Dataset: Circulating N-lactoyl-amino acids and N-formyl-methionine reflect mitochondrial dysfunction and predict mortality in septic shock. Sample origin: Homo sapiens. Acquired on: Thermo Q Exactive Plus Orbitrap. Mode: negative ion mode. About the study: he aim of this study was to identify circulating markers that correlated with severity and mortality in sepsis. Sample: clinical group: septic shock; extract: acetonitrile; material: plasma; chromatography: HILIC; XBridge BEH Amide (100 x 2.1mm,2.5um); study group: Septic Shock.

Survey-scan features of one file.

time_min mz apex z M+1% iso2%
1.73 370.135 7.6e4 - - -
1.73 197.155 5.5e4 - - -
1.73 152.919 3.7e4 - - -
1.75 512.269 4.6e5 1 27 -
1.75 500.278 3.7e5 1 25 -
1.75 262.070 1.9e5 2 21 -
1.75 256.628 1.8e5 2 41 -
1.75 129.006 1.7e5 - - -
1.75 212.909 1.4e5 - - -
1.75 341.170 1.2e5 - - -
1.75 552.331 9.6e4 - - -
1.75 223.872 7.1e4 - - -
1.75 248.894 6.8e4 - - -
1.75 185.890 4.5e4 - - -
1.75 105.955 4.1e4 - - -
1.77 245.895 4.8e5 - - -
1.77 161.914 2.8e5 - - -
1.77 478.294 2.5e5 1 26 -
1.77 821.566 1.6e5 - - -
1.77 847.581 1.2e5 1 43 -
1.77 191.056 1.2e5 - - -
1.77 221.875 1.2e5 - - -
1.77 247.892 7.3e4 - - -
1.77 242.053 6.0e4 - - -
1.77 486.138 5.4e4 - - -
1.77 159.887 5.0e4 - - -
1.77 169.018 4.8e4 - - -
1.77 380.146 4.6e4 - - -
1.77 426.214 4.3e4 - - -
1.77 124.984 3.4e4 - - -
1.79 476.278 4.0e5 1 24 -
1.79 162.940 1.0e5 - - -
1.79 263.023 8.9e4 - - -
1.79 764.555 6.4e4 - - -
1.79 143.991 4.9e4 - - -
1.79 148.970 4.8e4 - - -
1.79 398.124 3.7e4 - - -
1.79 416.022 3.3e4 - - -
1.81 180.055 2.6e5 - - -
1.81 452.279 1.9e5 1 30 -
1.81 214.033 1.1e5 - - -
1.81 122.036 6.1e4 - - -
1.81 762.542 5.6e4 - - -
1.81 341.147 5.3e4 - - -
1.81 267.990 4.4e4 - - -
1.81 261.061 4.4e4 - - -
1.83 458.003 7.4e5 1 14 92
1.83 117.030 4.8e5 - - -
1.83 461.997 2.4e5 - - -
1.83 203.997 2.4e5 - - -
1.83 153.019 2.0e5 - - -
1.83 461.124 6.8e4 - - -
1.83 223.065 5.3e4 - - -
1.83 283.086 5.1e4 - - -
1.83 166.014 4.8e4 - - -
1.83 209.082 4.3e4 - - -
1.83 307.104 4.3e4 - - -
1.83 130.028 4.2e4 - - -
1.83 425.123 3.3e4 - - -
1.85 274.079 8.9e5 1 10 -
1.85 164.035 3.4e5 - - -
1.85 268.997 3.0e5 - - -
1.85 174.056 1.8e5 - - -
1.85 243.992 1.4e5 - - -
1.85 115.035 6.7e4 - - -
1.85 240.036 6.5e4 - - -
1.85 472.131 6.0e4 - - -
1.85 301.011 5.6e4 - - -
1.85 80.965 5.5e4 - - -
1.85 283.975 5.2e4 - - -
1.85 281.977 4.7e4 - - -
1.85 194.856 3.9e4 - - -
1.85 200.057 3.4e4 - - -
1.87 130.066 9.8e5 1 11 -
1.87 133.992 5.3e5 - - -
1.87 213.044 4.2e5 1 10 -
1.87 133.051 1.0e5 - - -
1.87 149.061 6.1e4 - - -
1.87 299.639 4.4e4 - - -
1.87 196.853 4.1e4 - - -
1.87 169.048 3.5e4 - - -
1.87 164.986 3.4e4 - - -
1.89 134.895 6.6e5 - - -
1.89 136.892 2.1e5 - - -
1.89 134.007 1.8e5 - - -
1.89 101.981 5.3e4 - - -
1.89 78.986 4.7e4 - - -
1.89 157.062 3.7e4 - - -
1.89 140.035 3.6e4 - - -
1.89 249.113 3.3e4 - - -
1.91 113.097 4.0e5 1 10 -
1.91 331.061 3.1e5 1 16 -
1.91 212.081 8.0e4 - - -
1.91 135.895 7.4e4 - - -
1.91 162.020 5.9e4 - - -
1.91 115.045 5.9e4 - - -
1.91 132.900 3.6e4 - - -
1.91 172.088 3.3e4 - - -
1.91 120.057 3.3e4 - - -
1.93 205.044 9.5e5 1 11 5
1.93 167.837 2.3e5 - - -
1.93 134.865 1.8e5 - - -
1.93 188.072 1.7e5 - - -
1.93 168.981 1.7e5 - - -
1.93 175.025 1.0e5 - - -
1.93 158.871 9.1e4 - - -
1.93 186.077 8.4e4 - - -
1.93 197.118 5.3e4 - - -
1.93 119.947 4.8e4 - - -
1.93 175.113 3.9e4 - - -
1.93 116.072 3.3e4 - - -
1.95 87.045 5.3e5 - - -
1.95 132.868 3.7e5 - - -
1.95 222.992 2.6e5 - - -
1.95 169.834 2.5e5 - - -
1.95 367.037 2.2e5 1 14 35
1.95 432.981 1.3e5 - - -
1.95 171.832 1.3e5 - - -
1.95 199.018 1.2e5 - - -
1.95 430.984 1.0e5 - - -
1.95 159.118 9.1e4 - - -
1.95 213.017 8.8e4 - - -
1.95 160.040 8.5e4 - - -
1.95 392.289 7.3e4 - - -
1.95 183.066 7.2e4 - - -
1.95 434.978 6.5e4 - - -
1.95 223.055 4.8e4 - - -
1.95 83.036 4.2e4 - - -
1.95 183.139 4.1e4 - - -
1.95 221.039 3.9e4 - - -
1.95 584.357 3.5e4 - - -
1.97 116.929 5.0e5 - - -
1.97 127.076 1.1e5 - - -
1.97 125.900 1.0e5 - - -
1.97 160.868 7.1e4 - - -
1.97 451.307 6.1e4 - - -
1.97 146.082 6.0e4 - - -
1.97 171.056 5.8e4 - - -
1.97 96.970 5.6e4 - - -
1.97 100.986 4.4e4 - - -
1.97 215.015 4.4e4 - - -
1.97 247.060 4.3e4 - - -
1.97 253.069 3.5e4 - - -
1.97 283.076 3.5e4 - - -
1.99 179.035 3.1e5 1 11 -
1.99 242.176 2.1e5 1 15 -
1.99 172.958 1.4e5 - - -
1.99 136.991 8.2e4 - - -
1.99 189.040 5.3e4 - - -
1.99 176.072 5.1e4 - - -
1.99 250.109 5.0e4 - - -
1.99 271.094 5.0e4 - - -
1.99 200.129 4.1e4 - - -
1.99 167.071 3.6e4 - - -
2.01 197.043 1.4e5 - - -
2.01 176.817 1.1e5 - - -
2.01 155.032 8.1e4 - - -
2.01 221.067 7.5e4 - - -
2.01 163.051 5.8e4 - - -
2.03 410.987 1.8e5 - - -
2.03 412.985 1.6e5 - - -
2.03 125.036 1.4e5 - - -
2.03 147.045 1.4e5 - - -
2.03 447.206 1.2e5 - - -
2.03 257.734 1.1e5 - - -
2.03 259.731 1.1e5 - - -
2.03 476.931 8.9e4 - - -
2.03 173.045 8.3e4 - - -
2.03 478.928 6.4e4 - - -
2.03 145.041 5.0e4 - - -
2.05 293.008 3.3e5 - - -
2.05 220.767 1.3e5 - - -
2.05 165.894 8.8e4 - - -
2.05 80.914 5.7e4 - - -
2.05 226.761 5.4e4 - - -
2.05 307.677 3.8e4 - - -
2.07 291.010 2.9e5 - - -
2.07 301.683 2.2e5 - - -
2.07 885.550 1.6e5 1 53 -
2.07 299.685 9.2e4 - - -
2.09 169.850 4.8e5 - - -
2.09 391.286 2.3e5 - - -
2.09 224.763 2.3e5 - - -
2.09 248.768 1.9e5 - - -
2.09 305.679 1.6e5 - - -
2.09 553.051 1.2e5 - - -
2.09 246.770 9.2e4 - - -
2.09 120.909 6.3e4 - - -
2.09 124.052 4.9e4 - - -
2.09 331.655 4.9e4 - - -
2.09 245.764 4.4e4 - - -
2.09 415.054 4.0e4 - - -
2.09 331.130 3.8e4 - - -
2.09 857.519 3.5e4 - - -
2.11 337.004 5.7e5 1 13 101
2.11 115.004 5.3e5 - - -
2.11 127.040 4.0e5 - - -
2.11 222.765 3.2e5 - - -
2.11 303.681 3.0e5 - - -
2.11 158.845 2.5e5 - - -
